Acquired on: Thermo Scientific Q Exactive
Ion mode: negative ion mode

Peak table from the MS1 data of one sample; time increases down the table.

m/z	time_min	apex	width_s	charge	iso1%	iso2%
123.056	6.06	5.6e4	10	-	-	-
180.957	6.07	2.4e5	7	-	-	-
245.043	6.07	1.9e5	10	-	-	-
122.025	6.07	1.1e5	7	-	-	-
346.260	6.07	1.1e5	3	-	-	-
93.035	6.07	6.8e4	10	-	-	-
155.072	6.07	6.3e4	9	-	-	-
221.066	6.07	6.1e4	12	-	-	-
185.154	6.07	6.0e4	3	-	-	-
267.090	6.07	4.5e4	3	-	-	-
105.955	6.08	4.1e5	5	-	-	-
147.068	6.08	2.6e5	2	-	-	-
294.903	6.08	2.2e5	11	-	-	-
392.880	6.08	1.8e5	11	-	-	-
490.856	6.08	1.4e5	15	-	-	-
135.051	6.08	1.3e5	14	-	-	-
127.897	6.08	1.2e5	2	-	-	-
322.123	6.08	1.2e5	6	1	28	-
182.955	6.08	1.2e5	6	-	-	-
293.176	6.08	1.1e5	11	-	-	-
118.041	6.08	1.1e5	10	-	-	-
233.086	6.08	1.1e5	6	-	-	-
197.048	6.08	9.5e4	4	-	-	-
265.075	6.08	9.3e4	5	-	-	-
325.184	6.08	7.8e4	5	-	-	-
149.046	6.08	7.5e4	5	-	-	-
144.067	6.08	7.1e4	10	-	-	-
623.573	6.08	6.0e4	3	-	-	-
180.037	6.08	5.9e4	4	-	-	-
129.019	6.08	5.6e4	9	-	-	-
492.855	6.08	5.3e4	5	-	-	-
113.061	6.08	5.2e4	4	-	-	-
190.036	6.08	5.1e4	4	-	-	-
265.093	6.08	4.9e4	3	-	-	-
253.144	6.08	4.7e4	7	-	-	-
105.019	6.08	4.4e4	5	-	-	-
118.993	6.09	2.1e5	6	-	-	-
162.077	6.09	1.9e5	60	-	-	-
119.076	6.09	1.9e5	10	-	-	-
95.025	6.09	1.8e5	15	-	-	-
235.181	6.09	1.6e5	5	-	-	-
151.040	6.09	1.3e5	11	-	-	-
136.040	6.09	1.1e5	7	-	-	-
108.046	6.09	1.1e5	7	-	-	-
389.291	6.09	9.9e4	4	-	-	-
168.066	6.09	8.9e4	5	-	-	-
191.108	6.09	8.1e4	9	-	-	-
215.051	6.09	7.9e4	6	-	-	-
79.957	6.09	7.3e4	10	-	-	-
86.025	6.09	6.7e4	10	-	-	-
266.187	6.09	6.2e4	9	-	-	-
222.098	6.09	6.0e4	7	-	-	-
146.046	6.09	5.8e4	7	-	-	-
168.030	6.09	5.8e4	9	-	-	-
417.322	6.09	5.5e4	2	-	-	-
215.015	6.09	5.3e4	4	-	-	-
147.030	6.09	5.1e4	6	-	-	-
139.051	6.09	4.4e4	9	-	-	-
150.002	6.10	2.6e5	3	-	-	-
137.036	6.10	1.3e5	12	-	-	-
87.020	6.10	1.0e5	10	-	-	-
102.020	6.10	8.4e4	10	-	-	-
94.030	6.10	7.8e4	11	-	-	-
224.165	6.10	5.2e4	9	-	-	-
110.036	6.10	4.9e4	11	-	-	-
185.082	6.10	4.9e4	10	-	-	-
590.813	6.10	4.5e4	7	-	-	-
116.935	6.11	1.9e5	6	-	-	-
135.045	6.11	1.9e5	7	-	-	-
281.107	6.11	1.6e5	5	-	-	-
218.006	6.11	7.7e4	10	-	-	-
166.051	6.11	6.0e4	10	-	-	-
203.023	6.11	5.7e4	11	-	-	-
181.917	6.11	5.6e4	5	-	-	-
115.015	6.11	5.4e4	7	-	-	-
114.920	6.11	5.1e4	9	-	-	-
180.066	6.11	4.8e4	7	-	-	-
120.035	6.12	1.7e5	15	1	14	-
211.134	6.12	1.2e5	13	-	-	-
179.918	6.12	1.0e5	6	-	-	-
394.878	6.12	5.8e4	15	-	-	-
182.989	6.12	4.8e4	6	-	-	-
296.901	6.12	4.8e4	8	-	-	-
105.019	6.12	4.7e4	2	-	-	-
146.908	6.13	2.8e5	5	-	-	-
171.958	6.13	1.4e5	7	-	-	-
98.949	6.13	1.3e5	7	-	-	-
106.986	6.13	1.2e5	9	-	-	-
148.907	6.13	1.1e5	6	-	-	-
124.905	6.13	6.0e4	5	-	-	-
106.041	6.13	5.9e4	6	-	-	-
111.947	6.13	5.7e4	7	-	-	-
183.102	6.13	5.3e4	10	-	-	-
492.836	6.13	4.8e4	6	-	-	-
248.973	6.13	4.5e4	9	-	-	-
114.936	6.14	4.6e5	10	-	-	-
129.056	6.14	4.5e5	9	-	-	-
241.156	6.14	2.3e5	12	-	-	-
183.004	6.14	9.2e4	10	-	-	-
394.859	6.14	5.9e4	5	-	-	-
